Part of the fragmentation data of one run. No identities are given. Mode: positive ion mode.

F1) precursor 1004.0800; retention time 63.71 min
moz = np.array([403.3538,443.4142,496.7391,497.3957,508.7277,613.6376,665.8124,721.6835,722.8049,723.8334,831.9990,892.2585,930.2725,944.2883,959.3613,968.1492,986.1292,987.1490])
relInt = np.array([5,3,100,6,86,4,3,3,4,5,4,4,3,8,3,5,17,3])

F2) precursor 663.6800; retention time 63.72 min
moz = np.array([155.0570,283.7117,342.3646,369.3479,372.0936,400.2980,439.2045,495.2646,551.3280,607.3902,607.5284,635.2811])
relInt = np.array([2,1,1,3,2,2,5,64,100,47,3,2])

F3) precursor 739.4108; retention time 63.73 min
moz = np.array([340.0887,365.4431,376.4299,608.9485,618.8635,622.8059,637.8488,640.8293,641.9035,676.9309,679.9521,681.7577,682.8225,683.7510,695.7898,720.8781,721.8810,722.5640])
relInt = np.array([19,100,3,5,5,3,3,6,4,4,3,6,5,15,3,23,33,48])

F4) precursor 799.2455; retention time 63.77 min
moz = np.array([184.1274,184.8885,257.3201,362.7569,488.6691,562.6477,601.9801,628.0143,658.8972,659.8601,721.0763,740.0089,740.8831,741.9146,756.8049,764.1428,782.0125,782.9525])
relInt = np.array([100,4,4,5,5,3,4,3,74,42,4,7,7,12,5,4,85,34])

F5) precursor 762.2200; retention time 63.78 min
moz = np.array([149.0447,151.0414,167.0552,184.0731,185.0766,221.0840,225.0427,281.0511,283.0479,299.0616,300.0620,301.0586,343.0146,357.0672,359.0302,360.0286,361.0258,417.0343])
relInt = np.array([19,6,6,100,14,6,5,6,8,12,8,14,5,6,6,5,14,7])

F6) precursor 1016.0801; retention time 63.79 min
moz = np.array([429.4344,430.4481,455.4752,457.5201,496.7336,508.7389,519.8409,520.7875,658.8401,670.8434,708.8490,727.2295,956.2206,980.0192,984.2062,998.2502,999.1947,1006.2705])
relInt = np.array([5,3,2,3,17,100,2,18,3,2,2,2,5,2,1,11,2,1])

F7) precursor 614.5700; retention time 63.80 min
moz = np.array([106.9165,118.1227,264.2683,292.2988,356.3486,357.3562,370.3701,371.3705,385.3868,483.5370,496.5450,497.5482,551.5927,557.4061,558.4149])
relInt = np.array([1,10,1,3,1,1,1,1,2,1,16,100,5,1,12])

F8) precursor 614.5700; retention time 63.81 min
moz = np.array([384.7283,483.8014,496.7643,497.7758,498.5710,502.4957,550.9987,551.8519,557.8194,558.6594,579.8002,595.8401,596.8518,597.7165])
relInt = np.array([1,2,29,100,5,1,2,12,2,11,15,8,6,6])

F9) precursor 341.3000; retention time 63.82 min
moz = np.array([81.1173,97.1315,111.1478,123.1241,126.9166,138.9586,155.1572,165.2000,167.2142,250.2232,265.3210,281.2259,286.7121,299.3414,324.2823,325.2702,326.1763])
relInt = np.array([68,100,62,83,8,8,4,25,7,4,26,16,6,7,8,28,12])

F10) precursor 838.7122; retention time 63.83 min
moz = np.array([95.0855,109.1010,120.9662,125.0008,146.9816,184.0730,207.9980,264.2674,360.0757,496.5396,497.5443,615.6245,631.5709,654.6153,655.6190,740.4634,773.5455,779.6066])
relInt = np.array([3,2,4,2,47,60,15,2,2,3,4,5,2,11,100,2,4,6])

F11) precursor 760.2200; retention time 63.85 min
moz = np.array([149.0448,167.0554,184.0732,221.0839,225.0428,239.0945,281.0511,283.0485,299.0617,300.0624,301.0588,355.0695,357.0674,359.0285,360.0289,361.0261,415.0362,417.0347])
relInt = np.array([83,33,88,42,37,28,55,25,100,35,45,30,27,57,32,46,29,42])

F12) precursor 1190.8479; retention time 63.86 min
moz = np.array([508.6035,552.6266,590.7273,603.8395,614.7848,632.8685,686.0304,687.0085,704.8832,743.0931,782.9219,956.0630,966.0883,1029.1565,1078.3059,1079.3124,1117.4491,1173.4797])
relInt = np.array([26,28,25,46,57,25,25,27,36,22,29,25,34,93,47,100,25,99])

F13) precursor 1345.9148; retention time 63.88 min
moz = np.array([437.9362,588.2930,618.7883,761.8290,798.7737,959.5327,994.3673,1002.0057,1008.2922,1022.2911,1054.3414,1092.0835,1285.9160,1286.9874,1311.6368,1314.7196,1328.4891,1329.6514])
relInt = np.array([15,31,28,28,26,34,15,17,22,30,27,17,18,37,19,16,100,19])

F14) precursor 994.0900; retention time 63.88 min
moz = np.array([496.8076,497.7785,498.7157,499.3853,625.0089])
relInt = np.array([54,100,48,3,1])

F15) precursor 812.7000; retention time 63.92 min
moz = np.array([184.1205,208.1135,390.3936,391.4287,392.4652,545.5701,605.7510,627.7318,632.9006,650.9197,671.7854,700.6726,714.8273,725.8215,753.8988,755.8544,756.7953,794.8995])
relInt = np.array([29,5,21,32,15,11,12,14,11,5,13,7,6,10,13,9,48,100])

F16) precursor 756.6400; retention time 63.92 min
moz = np.array([97.1010,100.1124,106.9163,109.1020,132.1383,184.0730,339.2894,364.2626,365.3042,367.3205,390.2748,392.2909,393.3350,551.5037,615.6276,624.6669,625.6675,738.7096])
relInt = np.array([3,3,3,4,3,100,8,5,31,26,3,3,29,3,3,4,31,2])

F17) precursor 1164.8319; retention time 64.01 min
moz = np.array([250.2278,561.6554,562.7347,590.6838,659.1545,660.9729,667.8835,678.8130,798.7012,854.8040,913.1409,929.0302,953.8187,969.9648,1003.0570,1013.7628,1132.9900,1147.2466])
relInt = np.array([26,38,47,78,20,71,31,76,30,14,29,19,14,16,100,15,31,34])

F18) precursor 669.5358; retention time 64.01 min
moz = np.array([264.2683,311.2950,312.2980,501.3482,557.4109,612.4603,613.4734,650.6393,651.6459,669.5384])
relInt = np.array([1,2,2,13,100,2,31,1,2,6])

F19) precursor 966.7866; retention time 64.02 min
moz = np.array([282.3406,310.3671,468.7345,469.7664,470.7662,496.8263,497.7686,498.7612,587.7667,596.8218,597.9117,854.0123,854.9409,906.9766,932.1888,948.0151,949.1011,949.9701])
relInt = np.array([100,8,9,12,5,5,9,5,7,21,8,13,16,13,5,5,13,7])

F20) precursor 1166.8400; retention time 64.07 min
moz = np.array([412.3524,480.4397,564.6614,568.5597,581.6625,642.7350,644.9468,744.8562,807.0193,848.8228,867.2323,874.7091,885.2139,913.1086,1055.1987,1122.8713,1149.2809,1150.2412])
relInt = np.array([15,13,17,13,20,11,18,22,34,18,15,15,22,14,38,17,100,14])

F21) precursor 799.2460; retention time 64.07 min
moz = np.array([184.0991,185.0021,547.4603,558.6241,615.7948,616.8962,617.9786,618.8710,657.9113,658.9646,688.0144,738.8591,739.8452,740.9304,764.0869,780.9355,782.0183,782.8000])
relInt = np.array([100,11,7,6,38,17,8,10,6,19,6,9,95,38,6,40,52,6])

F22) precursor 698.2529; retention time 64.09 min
moz = np.array([149.0450,167.0555,207.0316,209.0118,221.0843,223.0643,225.0429,227.0220,239.0948,281.0513,285.0092,295.1031,299.0618,313.1137,355.0703,359.0290,369.1219,415.0363])
relInt = np.array([63,22,3,4,100,1,88,5,67,29,2,45,54,8,11,3,21,2])

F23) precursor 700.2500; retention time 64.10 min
moz = np.array([149.0447,167.0553,221.0840,222.0844,223.0805,225.0426,226.0426,227.0385,239.0946,240.0953,241.0914,281.0508,295.1029,296.1038,297.1010,299.0617,300.0618,301.0587])
relInt = np.array([80,26,100,31,34,90,22,29,71,17,21,23,37,17,19,43,18,25])

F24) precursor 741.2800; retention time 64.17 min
moz = np.array([458.8430,472.7043,499.4892,609.8837,616.8923,624.8390,681.4629,682.8816,683.9481,684.8113,685.8676,695.0098,695.9678,697.9635,705.9847,722.9299,723.9911,724.7219])
relInt = np.array([8,8,14,15,10,23,28,26,8,29,26,8,12,8,12,88,100,12])

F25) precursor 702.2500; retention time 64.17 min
moz = np.array([221.1312,222.1202,223.1821,295.1277,296.1969,297.1905,298.2243,299.2521,339.3731,364.3645,369.2354,370.2914,371.2340,372.2605,373.3000,445.3220,683.9624,685.1689])
relInt = np.array([24,14,18,15,19,23,9,10,17,71,12,12,39,19,23,8,44,100])

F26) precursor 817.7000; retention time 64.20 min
moz = np.array([184.1216,185.0782,186.0721,632.0349,632.8368,759.8523,799.9142])
relInt = np.array([100,29,8,1,10,1,38])

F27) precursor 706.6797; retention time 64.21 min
moz = np.array([99.1025,135.1100,165.1083,184.0731,185.0765,252.2973,465.3270,497.2796,632.5590,647.6789,651.4903,656.9406,687.1832])
relInt = np.array([2,2,2,100,15,2,2,4,2,3,5,2,2])

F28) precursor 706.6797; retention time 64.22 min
moz = np.array([184.2106,497.5789,521.8064,522.8240,580.6196,587.7811,609.7770,631.9543,647.8933,648.8488,649.8370,651.5846,661.0148,661.9720,679.9344,688.9603,689.9810,690.9017])
relInt = np.array([37,12,14,10,11,12,10,18,26,11,37,62,10,14,10,45,100,17])

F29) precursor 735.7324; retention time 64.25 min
moz = np.array([184.1761,185.1772,549.8333,594.8427,630.8809,648.8915,652.8258,653.9871,675.9945,676.9530,677.8854,679.8893,690.0601,699.9901,700.9911,717.0330,717.9031,719.0056])
relInt = np.array([37,6,4,6,45,100,6,4,6,4,13,5,4,6,6,18,40,12])

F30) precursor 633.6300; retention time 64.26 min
moz = np.array([95.0856,97.1012,109.1012,121.1013,123.1168,135.1168,252.2686,253.2717,254.2753,264.2683,265.2718,266.2750,267.2784,282.2794,283.2820,284.2850,285.2888,615.6201])
relInt = np.array([8,4,4,4,3,3,8,11,7,55,100,64,14,11,23,15,4,6])

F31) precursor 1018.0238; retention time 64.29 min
moz = np.array([118.1295,166.2092,172.8686,179.0036,187.2061,319.3085,388.7417,401.2156,415.2809,496.5447,511.4147,521.3379,522.5602,606.2843,630.5956,791.5601,913.9656,990.2115])
relInt = np.array([6,7,7,6,7,7,6,9,14,100,8,7,97,7,7,7,8,7])

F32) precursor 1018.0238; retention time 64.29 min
moz = np.array([415.4279,417.4189,431.4471,496.7371,521.7765,522.8455,602.8555,605.9189,709.8021,733.9623,854.1423,931.1794,933.0414,935.8735,944.4634,958.2439,1000.1470,1001.2020])
relInt = np.array([7,10,4,95,4,100,3,3,8,4,3,3,3,5,3,5,16,5])

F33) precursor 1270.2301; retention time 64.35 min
moz = np.array([567.7507,592.0651,643.6400,657.9491,658.7749,669.8572,735.9543,760.6522,822.9868,880.0864,959.5137,1157.2490,1210.4316,1224.3298,1239.5325,1240.5980,1244.3949,1252.3904])
relInt = np.array([20,22,20,12,13,14,11,17,12,11,21,18,22,15,16,32,28,100])

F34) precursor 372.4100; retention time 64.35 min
moz = np.array([114.1276,116.9678,159.1443,195.0367,196.0379,270.3061,282.3150,283.3185,284.3218,285.3348,286.3362,300.3226,301.3290,302.3323,328.3858,353.3972,354.4010,372.4104])
relInt = np.array([4,8,3,5,5,4,19,59,98,7,8,4,49,82,7,14,13,100])

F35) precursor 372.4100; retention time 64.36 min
moz = np.array([97.9624,101.0633,101.9239,151.1499,158.2071,186.9922,212.8189,214.8317,275.8678,304.2148,327.7031,328.6581,329.2639,330.2221,353.6698,354.6676,355.9015,370.1378])
relInt = np.array([2,2,6,5,2,2,2,3,2,4,8,73,11,16,98,100,11,5])

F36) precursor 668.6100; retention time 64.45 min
moz = np.array([228.2322,242.2473,296.3309,311.2945,312.2982,324.3623,327.3495,464.5210,478.5352,492.5501,496.5090,510.5238,524.5396,538.5549,552.5710,566.5873,612.4609,650.6839])
relInt = np.array([13,19,15,31,21,97,25,17,23,26,27,82,96,100,72,43,13,91])

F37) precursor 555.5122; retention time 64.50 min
moz = np.array([145.1740,173.1718,201.2146,201.9269,536.7494,537.7575,538.7796])
relInt = np.array([7,29,100,17,13,40,8])

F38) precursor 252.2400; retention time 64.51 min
moz = np.array([98.0948,138.9546,153.1863,154.0197,180.9175,195.2299,196.0574])
relInt = np.array([2,1,100,5,54,37,4])

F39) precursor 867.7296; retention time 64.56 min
moz = np.array([184.1733,475.5125,496.7457,497.7369,498.7762,660.8583,682.9890,683.9119,684.8579,726.9844,754.9707,755.9113,807.0487,807.9310,808.8994,809.9471,849.3330,850.0341])
relInt = np.array([48,3,26,43,9,3,3,3,4,4,4,4,8,100,68,3,4,35])

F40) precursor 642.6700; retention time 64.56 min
moz = np.array([338.3777,339.3810,340.3842,353.3966,384.3838,385.3869,386.3898,394.4404,395.4437,396.4469,440.4459,441.4493,442.4525,455.4648,456.4682,608.6614,624.6553,642.6678])
relInt = np.array([13,26,12,13,34,72,43,14,32,20,31,100,79,14,12,10,14,93])

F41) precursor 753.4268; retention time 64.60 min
moz = np.array([195.1927,340.1287,340.8013,378.2493,623.0669,641.5615,697.8091,709.8079,734.1764,735.1685,736.4363,737.1859])
relInt = np.array([2,34,6,2,1,1,13,1,3,9,100,5])

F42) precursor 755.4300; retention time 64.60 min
moz = np.array([340.2383,341.1234,342.1738,522.7635,589.9471,624.9324,658.0475,681.8702,695.7466,696.8314,697.8802,698.7936,699.8403,711.9277,720.0956,725.0392,736.9150,738.3170])
relInt = np.array([12,7,19,3,3,14,3,3,4,7,6,15,13,4,3,3,15,100])

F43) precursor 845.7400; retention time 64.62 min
moz = np.array([184.1044,185.1139,186.1128,589.6177,659.8851,660.8372,785.2289,786.1460,810.0063,827.0586,828.0978,829.2539])
relInt = np.array([100,20,7,2,2,17,1,1,2,7,26,1])

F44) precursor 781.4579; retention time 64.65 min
moz = np.array([390.4739,655.9304,656.8850,657.9039,665.0134,683.9067,721.2213,721.8480,722.8123,723.9573,724.7544,725.8942,737.2706,737.9381,738.9435,763.0005,763.9802,764.9252])
relInt = np.array([8,5,100,47,4,8,5,17,12,7,5,14,4,9,5,18,22,4])

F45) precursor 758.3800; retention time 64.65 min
moz = np.array([124.9997,149.0450,184.0732,281.0512,299.0620,339.2919,355.0699,359.0287,364.2608,367.3201,369.3340,395.3518,415.0358,758.3828])
relInt = np.array([1,2,100,1,2,1,1,2,2,5,1,10,1,28])

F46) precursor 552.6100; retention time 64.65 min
moz = np.array([149.0597,282.3155,294.3156,295.3190,296.3310,300.3259,301.3291,354.3737,356.3872,522.5613,534.5555,534.6271,552.6073])
relInt = np.array([1,1,1,1,3,9,1,1,1,1,4,1,100])

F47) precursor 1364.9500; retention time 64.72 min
moz = np.array([282.2701,734.9315,763.9493,788.9562,808.6746,816.2045,817.7396,840.0013,893.5400,1025.7471,1054.1332,1161.0264,1304.4867,1305.5598,1316.4933,1332.4331,1346.6270,1347.5624])
relInt = np.array([28,35,29,27,39,35,30,37,36,29,46,27,51,40,27,58,100,60])

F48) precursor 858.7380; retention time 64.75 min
moz = np.array([105.8656,120.9646,125.0002,156.1398,164.0078,184.0731,185.0764,186.0767,401.2309,479.9508,616.2042,639.1566,645.0389,673.6044,678.6719,729.0245,771.4930,806.6891])
relInt = np.array([2,2,3,2,2,100,16,8,2,3,2,2,2,3,3,2,2,2])

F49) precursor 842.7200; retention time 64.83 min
moz = np.array([184.1223,185.0838,657.7773,658.8177,782.1466,782.8733,783.9542,807.0975,824.0817,825.0275,825.9122])
relInt = np.array([100,16,44,2,2,18,10,1,7,35,1])

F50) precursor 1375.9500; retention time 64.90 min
moz = np.array([521.7020,547.7731,575.7416,777.9349,782.8398,814.8710,852.7416,902.9773,907.0411,982.2861,1069.3541,1133.1359,1186.4518,1222.5966,1318.6622,1340.5330,1357.4637,1358.6943])
relInt = np.array([45,33,29,42,23,51,25,34,28,36,53,36,28,35,25,24,40,100])

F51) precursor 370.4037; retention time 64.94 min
moz = np.array([175.9058,195.2229,204.2593,206.1683,217.2269,287.1943,295.1756,296.1002,301.2099,324.6500,325.3975,326.7043,327.8711,329.1328,330.2044,354.1730])
relInt = np.array([7,39,15,11,68,11,19,7,11,60,26,16,29,100,6,12])

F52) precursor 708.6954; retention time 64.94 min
moz = np.array([95.0854,184.0734,356.3851,429.2563,443.2695,457.2867,471.3004,485.3171,499.3348,513.3484,527.3649,541.3797,555.3984,569.4136,583.4255,597.4425,653.5046])
relInt = np.array([1,1,1,2,2,3,4,5,5,6,5,13,2,4,3,100,80])

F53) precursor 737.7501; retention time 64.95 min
moz = np.array([467.5673,513.6859,547.6409,551.7819,615.7819,623.9285,624.9271,650.9083,677.8187,679.9652,681.7365,702.1957,702.9364,705.8832,707.9343,718.9113,719.9031,720.9645])
relInt = np.array([5,5,5,14,7,5,12,7,8,14,94,8,27,6,5,10,100,21])

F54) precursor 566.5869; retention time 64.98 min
moz = np.array([95.0856,97.1013,109.1012,239.2372,254.2847,267.2682,282.3156,295.2999,300.3260,310.3108,326.3410,328.3584,536.5764,537.5798,538.5836,547.5610,548.5760,566.5790])
relInt = np.array([3,2,2,4,2,100,37,3,33,2,2,3,3,23,9,2,35,54])

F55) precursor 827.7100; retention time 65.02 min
moz = np.array([184.1053,571.6449,573.7379,575.5589,599.7545,686.8915,708.9672,715.9421,768.0619,768.8729,770.0170,771.8359,782.1426,792.0314,795.9537,809.0319,809.9811,811.0707])
relInt = np.array([54,16,10,11,16,19,6,5,8,14,12,8,4,10,5,10,100,5])

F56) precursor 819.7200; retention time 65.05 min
moz = np.array([184.1469,185.1142,186.1638,598.1991,634.9034,635.6980,679.1263,696.0618,707.9142,746.0602,760.0598,760.9828,763.7889,773.9661,788.0236,801.3416,802.0474,803.0089])
relInt = np.array([100,30,13,1,12,1,2,1,2,1,4,1,3,1,1,4,24,2])

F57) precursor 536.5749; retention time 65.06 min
moz = np.array([281.1320,503.2680,517.7883,518.7454,519.4059])
relInt = np.array([17,29,16,65,100])

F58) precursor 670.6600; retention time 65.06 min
moz = np.array([265.2714,282.2792,283.2823,300.2894,301.2931,319.3035,324.3623,325.3659,352.3933,353.3968,469.4804,497.5124,595.6210,609.6371,623.6512,634.6382,651.6921,652.6470])
relInt = np.array([12,19,23,23,28,13,12,14,15,19,11,15,11,14,11,14,19,100])

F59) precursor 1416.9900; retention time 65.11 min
moz = np.array([657.7013,825.6757,852.8359,853.7271,856.0248,868.7694,869.7214,870.6608,872.8372,880.9380,1053.1156,1215.1569,1305.3193,1361.2441,1382.0933,1390.9984,1398.6992,1399.5037])
relInt = np.array([33,76,70,100,55,82,33,43,55,32,96,45,39,35,47,53,58,57])

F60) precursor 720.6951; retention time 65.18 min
moz = np.array([184.1113,421.5052,450.2751,451.4247,549.8151,577.7033,579.5261,601.8941,633.7854,644.8181,662.8945,663.8461,684.9364,685.8878,701.9335,702.9326,703.8861,706.0428])
relInt = np.array([30,5,12,8,8,6,14,7,11,15,28,7,7,12,25,100,35,6])

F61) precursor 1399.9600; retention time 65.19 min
moz = np.array([548.7476,549.7664,575.8167,576.7867,577.7227,578.7216,821.7579,822.7853,823.7566,824.7794,825.7495,833.8123,850.8896,851.9062,852.8715,853.7939,1381.8096,1382.5458])
relInt = np.array([37,20,11,27,20,17,20,60,77,68,32,17,81,100,94,17,17,15])

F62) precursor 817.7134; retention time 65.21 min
moz = np.array([184.1036,185.0180,185.9156,633.8345,635.8643,677.8455,800.9143,801.9130])
relInt = np.array([100,19,2,18,1,2,17,1])

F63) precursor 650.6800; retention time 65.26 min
moz = np.array([264.2685,265.2708,266.2852,282.2791,284.2948,300.2896,302.3053,310.3104,366.3729,368.3890,614.6237,632.6330,650.6833])
relInt = np.array([3,2,2,2,6,3,5,1,1,1,2,21,100])

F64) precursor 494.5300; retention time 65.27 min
moz = np.array([476.7410])
relInt = np.array([100])

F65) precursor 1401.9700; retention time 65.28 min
moz = np.array([549.7772,782.0076,797.8081,814.1074,837.8831,880.9922,892.0751,922.8073,966.9106,1182.4158,1217.3442,1290.3252,1299.4095,1308.4574,1342.1036,1355.7292,1383.5016,1384.6448])
relInt = np.array([33,34,50,29,29,31,54,35,33,27,27,39,39,29,40,80,40,100])

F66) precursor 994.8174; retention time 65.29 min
moz = np.array([408.4178,434.4047,496.6962,497.7704,559.7830,561.7740,601.7991,625.8121,628.6198,629.8606,655.7762,656.7455,684.8943,758.9506,883.1350,937.2412,976.6406,977.2562])
relInt = np.array([20,38,24,24,24,25,32,51,21,41,26,52,22,22,37,33,26,100])

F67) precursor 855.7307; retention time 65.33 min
moz = np.array([184.1932,599.7963,600.8003,694.0386,713.9779,714.9194,742.2395,743.0212,744.0131,781.9907,795.9169,796.9174,798.0854,820.2155,824.1891,837.1416,838.0358,838.8422])
relInt = np.array([100,4,3,3,5,75,3,5,7,3,7,25,6,3,4,8,80,8])

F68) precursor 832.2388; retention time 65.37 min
moz = np.array([149.0447,167.0552,184.0731,185.0768,221.0840,225.0426,239.0945,281.0510,285.0093,299.0615,341.0173,344.9761,355.0696,359.0286,400.9834,415.0363,418.9944,429.0889])
relInt = np.array([31,10,100,14,37,21,25,25,26,52,12,11,96,30,8,18,7,5])

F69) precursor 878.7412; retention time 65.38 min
moz = np.array([95.0856,125.0004,137.1324,172.1892,184.0731,185.0768,224.9851,370.4040,383.2162,417.2298,510.5603,690.9046,696.6552,704.7673,743.0709,777.6866,820.6155,858.9962])
relInt = np.array([3,2,2,2,21,3,2,7,2,2,100,2,5,2,2,2,3,2])

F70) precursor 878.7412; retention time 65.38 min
moz = np.array([510.7848,511.5428,550.7684,595.8059,597.7339,599.8049,606.8257,819.3580,820.1608,821.0011,822.0085,824.0326,826.9209,829.0854,845.0066,861.1466,862.0691,863.0229])
relInt = np.array([100,6,5,4,5,3,3,4,6,16,4,6,4,9,10,4,25,10])

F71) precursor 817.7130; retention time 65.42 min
moz = np.array([184.1387,631.9415,632.8099,676.8927,757.8933,762.0551,799.0592,799.9840,800.8185])
relInt = np.array([100,1,13,14,1,1,1,23,1])

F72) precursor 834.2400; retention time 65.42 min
moz = np.array([149.0447,167.0553,221.0841,225.0429,239.0944,281.0508,285.0094,299.0616,300.0618,301.0591,341.0174,355.0696,356.0698,357.0671,359.0283,361.0254,415.0366,417.0343])
relInt = np.array([59,17,54,32,32,32,28,63,18,25,15,100,50,65,31,21,19,17])

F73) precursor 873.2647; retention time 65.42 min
moz = np.array([184.1464,185.0387,186.0054,687.0640,687.8268,688.8717,710.9642,755.8949,760.8799,812.9454,813.9290,818.0161,837.3108,838.2054,840.8682,855.0774,856.0538,858.1322])
relInt = np.array([58,19,7,6,100,16,5,5,5,13,7,12,7,6,6,49,21,5])

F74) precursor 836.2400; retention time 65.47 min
moz = np.array([149.0447,167.0553,221.0841,223.0801,225.0421,239.0949,283.0479,285.0085,299.0612,300.0624,301.0584,355.0695,356.0696,357.0672,358.0677,359.0632,361.0250,417.0339])
relInt = np.array([67,25,48,28,26,31,26,30,45,27,55,63,55,100,43,29,30,24])

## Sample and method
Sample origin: Homo sapiens
Instrument: LTQ Orbitrap Velos
Treatment: icMERS-CoV infection
Method: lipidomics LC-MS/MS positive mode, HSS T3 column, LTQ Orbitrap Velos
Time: 24 h
Material: primary human airway epithelial cells
Data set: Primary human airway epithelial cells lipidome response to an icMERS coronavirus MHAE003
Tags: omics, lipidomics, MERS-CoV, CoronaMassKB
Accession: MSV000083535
